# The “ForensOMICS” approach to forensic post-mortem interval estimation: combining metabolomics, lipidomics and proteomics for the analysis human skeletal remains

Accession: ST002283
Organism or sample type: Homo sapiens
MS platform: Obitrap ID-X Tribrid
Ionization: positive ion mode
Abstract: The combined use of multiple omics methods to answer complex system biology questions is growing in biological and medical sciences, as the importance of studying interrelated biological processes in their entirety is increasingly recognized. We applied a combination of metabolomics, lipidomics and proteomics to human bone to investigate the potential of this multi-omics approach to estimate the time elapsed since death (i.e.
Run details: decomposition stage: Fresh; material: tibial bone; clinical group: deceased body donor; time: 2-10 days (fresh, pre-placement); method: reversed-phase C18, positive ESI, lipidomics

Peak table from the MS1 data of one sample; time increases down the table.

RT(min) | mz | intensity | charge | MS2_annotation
0.67 | 792.0615 | 5.2e6 | - |
0.67 | 814.0745 | 4.3e6 | 1 |
0.67 | 726.5240 | 4.0e6 | 1 |
0.67 | 777.5439 | 3.4e6 | 1 |
0.67 | 638.4716 | 3.3e6 | 1 |
0.67 | 770.5499 | 3.2e6 | - |
0.67 | 835.5856 | 3.2e6 | - |
1.62 | 608.3850 | 7.1e6 | 1 | C26H58NO14+
1.62 | 652.4110 | 6.1e6 | 1 | C28H62NO15+
1.62 | 696.4369 | 3.4e6 | 1 | C30H66NO16+
1.62 | 740.4628 | 3.2e6 | - |
1.66 | 476.3068 | 1.7e7 | 1 |
1.66 | 520.3328 | 1.4e7 | 1 |
1.66 | 432.2805 | 1.3e7 | 1 |
1.66 | 388.2547 | 1.1e7 | 1 |
1.66 | 564.3588 | 1.0e7 | 1 | dodecaethylene glycol, C24H50O13 [M+NH4]+
1.66 | 437.2360 | 6.0e6 | 1 |
1.66 | 481.2621 | 5.5e6 | 1 |
1.66 | 525.2880 | 4.8e6 | 1 |
1.66 | 393.2102 | 4.0e6 | 1 |
1.66 | 564.3401 | 3.6e6 | 1 |
1.68 | 520.3143 | 6.4e6 | 1 |
1.69 | 476.2886 | 7.0e6 | 1 |
1.69 | 432.2625 | 6.6e6 | - |
1.74 | 398.2755 | 1.0e7 | 1 |
1.74 | 442.3017 | 9.9e6 | 1 |
1.74 | 486.3278 | 7.3e6 | 1 |
1.74 | 530.3535 | 4.3e6 | 1 |
1.78 | 354.2491 | 5.6e6 | 1 |
1.83 | 741.4788 | 4.3e6 | 2 |
1.83 | 719.4658 | 3.8e6 | 1 |
1.83 | 697.4527 | 3.6e6 | 2 |
1.84 | 785.5045 | 3.6e6 | 2 |
1.85 | 675.4397 | 3.7e6 | - |
1.85 | 763.4916 | 3.4e6 | - |
1.89 | 356.3526 | 3.1e6 | 1 |
1.93 | 848.5144 | 3.7e6 | 1 |
1.94 | 646.4724 | 4.8e6 | - |
1.94 | 600.4682 | 4.0e6 | - |
1.94 | 804.4887 | 3.8e6 | 1 |
1.94 | 690.4982 | 3.7e6 | 1 |
1.97 | 512.4159 | 9.7e6 | 1 |
1.97 | 468.3898 | 9.2e6 | 1 |
1.97 | 556.4418 | 7.4e6 | 1 |
1.97 | 452.3952 | 6.2e6 | 1 |
1.97 | 408.3690 | 6.1e6 | 1 |
1.97 | 424.3640 | 5.5e6 | 1 |
1.98 | 602.4467 | 6.2e6 | 1 |
1.98 | 496.4213 | 4.5e6 | 1 |
1.98 | 760.4627 | 3.4e6 | 1 |
1.99 | 502.3480 | 9.2e6 | 2 |
1.99 | 514.3950 | 8.3e6 | 1 |
1.99 | 660.4879 | 8.1e6 | 1 |
1.99 | 524.3615 | 7.5e6 | 2 |
1.99 | 558.4207 | 7.3e6 | 1 |
1.99 | 704.5137 | 6.9e6 | 1 |
1.99 | 616.4615 | 6.6e6 | 1 |
1.99 | 546.3738 | 6.0e6 | 2 |
1.99 | 614.4836 | 5.9e6 | 1 |
1.99 | 748.5392 | 5.8e6 | 1 |
1.99 | 712.0067 | 4.5e6 | 1 |
1.99 | 716.4368 | 4.3e6 | 1 |
1.99 | 835.5841 | 4.2e6 | - |
1.99 | 986.6615 | 4.0e6 | 1 |
1.99 | 672.4108 | 3.6e6 | 1 |
1.99 | 792.5653 | 3.6e6 | - |
1.99 | 568.3875 | 3.5e6 | 2 |
1.99 | 694.4405 | 3.5e6 | - |
1.99 | 726.5239 | 3.4e6 | - |
1.99 | 658.5100 | 3.3e6 | 1 |
2.00 | 942.6354 | 4.6e6 | 1 |
2.02 | 480.3353 | 6.4e6 | 2 |
2.02 | 570.4575 | 6.1e6 | 1 |
2.02 | 438.3794 | 4.6e6 | 1 |
2.02 | 422.3847 | 4.2e6 | 1 |
2.02 | 466.4105 | 4.1e6 | 1 |
2.02 | 470.3690 | 4.0e6 | - |
2.03 | 482.4056 | 7.8e6 | 1 |
2.05 | 526.4314 | 8.4e6 | 1 |
2.05 | 458.3224 | 4.3e6 | 2 |
2.08 | 459.4889 | 3.8e8 | 1 |
2.08 | 854.5827 | 1.8e7 | 1 |
2.08 | 898.6091 | 9.0e6 | 1 |
2.08 | 528.4105 | 4.8e6 | 1 | C26H58NO9+
2.08 | 746.5259 | 4.7e6 | - |
2.08 | 572.4357 | 3.9e6 | - | C28H62NO10+
2.08 | 790.5518 | 3.4e6 | - |
2.09 | 810.5571 | 2.5e7 | 1 |
2.09 | 766.5311 | 2.4e7 | - |
2.09 | 702.4999 | 5.6e6 | - |
2.12 | 767.5344 | 1.1e7 | 1 |
2.12 | 440.3587 | 4.5e6 | 1 | C22H50NO7+
2.14 | 722.5051 | 3.0e7 | 1 |
2.14 | 484.3848 | 5.9e6 | 1 |
2.14 | 658.4740 | 5.0e6 | - |
2.14 | 614.4475 | 4.8e6 | - |
2.15 | 678.4787 | 2.6e7 | 1 |
2.18 | 494.3246 | 4.7e6 | 1 |
2.19 | 634.4526 | 2.4e7 | 1 | C33H64NO10+
2.19 | 590.4262 | 1.3e7 | 1 |
